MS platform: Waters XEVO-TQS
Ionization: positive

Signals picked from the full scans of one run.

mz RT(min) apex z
84.629 4.83 2.8e6 -
216.616 4.83 2.7e6 -
217.064 4.85 5.5e6 -
127.602 4.85 4.3e6 -
97.118 4.85 4.3e6 -
125.809 4.85 4.1e6 -
148.799 4.85 3.3e6 -
176.656 4.85 2.8e6 -
148.991 4.85 2.3e6 -
97.822 4.86 4.4e6 -
143.740 4.86 3.7e6 -
98.526 4.86 3.6e6 -
122.350 4.86 3.0e6 -
144.252 4.86 2.9e6 -
112.936 4.86 2.8e6 -
182.868 4.86 2.7e6 -
112.744 4.86 2.4e6 -
100.128 4.86 2.4e6 -
149.120 4.88 3.4e6 -
144.573 4.88 3.4e6 -
198.686 4.88 3.3e6 -
199.326 4.88 2.8e6 -
112.104 4.88 2.8e6 -
185.238 4.88 2.3e6 -
99.935 4.88 2.0e6 -
142.523 4.90 3.3e6 -
166.154 4.90 3.2e6 -
194.651 4.90 2.5e6 -
166.538 4.90 2.5e6 -
84.949 4.91 4.1e6 -
173.006 4.91 3.6e6 -
170.829 4.91 2.9e6 -
97.246 4.93 3.6e6 -
150.528 4.93 2.9e6 -
55.552 4.93 2.8e6 -
115.690 4.93 2.6e6 -
144.316 4.93 2.4e6 -
121.198 4.93 2.2e6 -
171.341 4.93 2.1e6 -
97.310 4.95 4.3e6 -
165.770 4.95 3.8e6 -
278.602 4.95 3.6e6 -
165.578 4.95 3.4e6 -
145.277 4.95 3.2e6 -
184.917 4.95 3.1e6 -
182.996 4.95 3.0e6 -
96.669 4.95 2.9e6 -
124.336 4.95 2.7e6 -
198.622 4.95 2.5e6 -
60.868 4.95 2.5e6 -
113.192 4.96 2.9e6 -
141.307 4.96 2.8e6 -
121.070 4.96 2.7e6 -
149.184 4.96 2.5e6 -
145.341 4.98 3.6e6 -
180.435 4.98 3.4e6 -
97.566 4.98 2.9e6 -
148.991 4.98 2.3e6 -
96.541 4.98 2.1e6 -
116.074 5.00 3.3e6 -
160.583 5.01 3.2e6 -
172.942 5.01 3.1e6 -
167.371 5.01 3.0e6 -
182.868 5.01 3.0e6 -
120.941 5.01 2.9e6 -
125.873 5.01 2.7e6 -
129.779 5.01 2.5e6 -
144.957 5.03 4.2e6 -
167.051 5.03 3.8e6 -
176.913 5.03 3.6e6 -
184.661 5.03 3.1e6 -
115.882 5.03 2.7e6 -
112.232 5.05 4.0e6 -
198.686 5.05 3.9e6 -
145.213 5.05 3.9e6 -
181.523 5.05 3.4e6 -
185.238 5.05 2.8e6 -
140.538 5.05 2.6e6 -
144.188 5.06 3.8e6 -
85.205 5.06 3.7e6 -
126.257 5.06 3.6e6 -
125.937 5.06 3.5e6 -
199.390 5.06 3.2e6 -
164.425 5.06 3.2e6 -
183.124 5.06 3.0e6 -
126.321 5.06 2.9e6 -
182.740 5.06 2.4e6 -
123.759 5.08 4.1e6 -
96.925 5.08 3.8e6 -
123.503 5.08 3.4e6 -
279.434 5.08 2.9e6 -
97.438 5.08 2.7e6 -
85.141 5.10 3.8e6 -
111.976 5.10 3.3e6 -
182.036 5.10 3.0e6 -
60.868 5.10 2.6e6 -
60.804 5.10 2.4e6 -
128.498 5.11 3.9e6 -
97.182 5.11 3.7e6 -
112.040 5.11 3.5e6 -
113.000 5.11 3.2e6 -
148.863 5.11 2.7e6 -
174.031 5.11 2.6e6 -
184.789 5.11 2.5e6 -
167.307 5.13 3.8e6 -
165.706 5.13 3.4e6 -
121.646 5.13 2.8e6 -
261.505 5.15 4.2e6 -
195.164 5.15 3.8e6 -
143.484 5.15 3.8e6 -
198.750 5.15 3.7e6 -
165.578 5.15 3.6e6 -
97.246 5.15 3.3e6 -
173.455 5.15 3.3e6 -
161.287 5.15 3.1e6 -
161.351 5.15 2.9e6 -
198.622 5.15 2.8e6 -
170.957 5.15 2.7e6 -
144.509 5.15 2.5e6 -
181.844 5.15 2.1e6 -
142.715 5.16 5.7e6 -
199.326 5.16 4.4e6 -
96.797 5.16 4.2e6 -
125.745 5.16 3.2e6 -
194.907 5.16 2.8e6 -
176.721 5.16 2.2e6 -
97.758 5.18 3.9e6 -
97.630 5.18 3.9e6 -
124.592 5.18 3.2e6 -
172.750 5.18 3.2e6 -
171.149 5.18 2.9e6 -
159.366 5.18 2.6e6 -
112.744 5.18 2.1e6 -
141.050 5.20 3.2e6 -
216.744 5.20 3.0e6 -
261.377 5.21 5.7e6 -
184.853 5.21 3.8e6 -
183.188 5.21 3.3e6 -
141.563 5.21 3.0e6 -
116.138 5.21 2.8e6 -
261.569 5.21 2.7e6 -
216.808 5.21 2.5e6 -
217.000 5.21 2.0e6 -
260.736 5.23 5.3e6 -
260.672 5.23 5.2e6 -
261.441 5.23 4.5e6 -
115.754 5.23 3.8e6 -
124.720 5.23 3.5e6 -
239.605 5.23 3.4e6 -
182.804 5.23 2.8e6 -
239.541 5.25 5.4e6 -
198.878 5.25 4.7e6 -
260.608 5.25 4.1e6 -
145.277 5.25 4.0e6 -
185.110 5.25 3.9e6 -
84.757 5.25 3.3e6 -
171.213 5.25 3.2e6 -
177.297 5.25 2.8e6 -
115.882 5.25 2.6e6 -
199.518 5.26 4.1e6 -
97.694 5.26 3.8e6 -
144.701 5.26 3.1e6 -
199.582 5.26 3.1e6 -
110.503 5.28 4.0e6 -
185.046 5.28 3.5e6 -
148.927 5.28 2.6e6 -
184.597 5.30 3.9e6 -
138.745 5.30 3.8e6 -
184.917 5.30 3.2e6 -
195.099 5.30 2.9e6 -
278.602 5.30 2.8e6 -
56.321 5.30 2.5e6 -
113.000 5.30 2.5e6 -
174.287 5.30 2.3e6 -
170.701 5.30 2.0e6 -
125.104 5.31 4.9e6 -
124.656 5.31 4.3e6 -
85.269 5.31 4.2e6 -
184.725 5.31 3.5e6 -
149.120 5.31 3.0e6 -
111.527 5.31 2.9e6 -
173.967 5.31 2.6e6 -
176.721 5.31 2.4e6 -
112.936 5.31 1.9e6 -
140.986 5.33 4.4e6 -
124.784 5.33 3.8e6 -
165.642 5.33 3.8e6 -
185.302 5.33 3.3e6 -
139.321 5.33 3.0e6 -
181.523 5.33 3.0e6 -
182.164 5.33 2.9e6 -
124.336 5.33 2.7e6 -
124.848 5.35 4.3e6 -
181.908 5.35 4.3e6 -
113.064 5.35 3.6e6 -
98.591 5.35 3.6e6 -
181.844 5.35 2.8e6 -
161.287 5.35 2.7e6 -
99.295 5.35 2.7e6 -
160.647 5.35 2.6e6 -
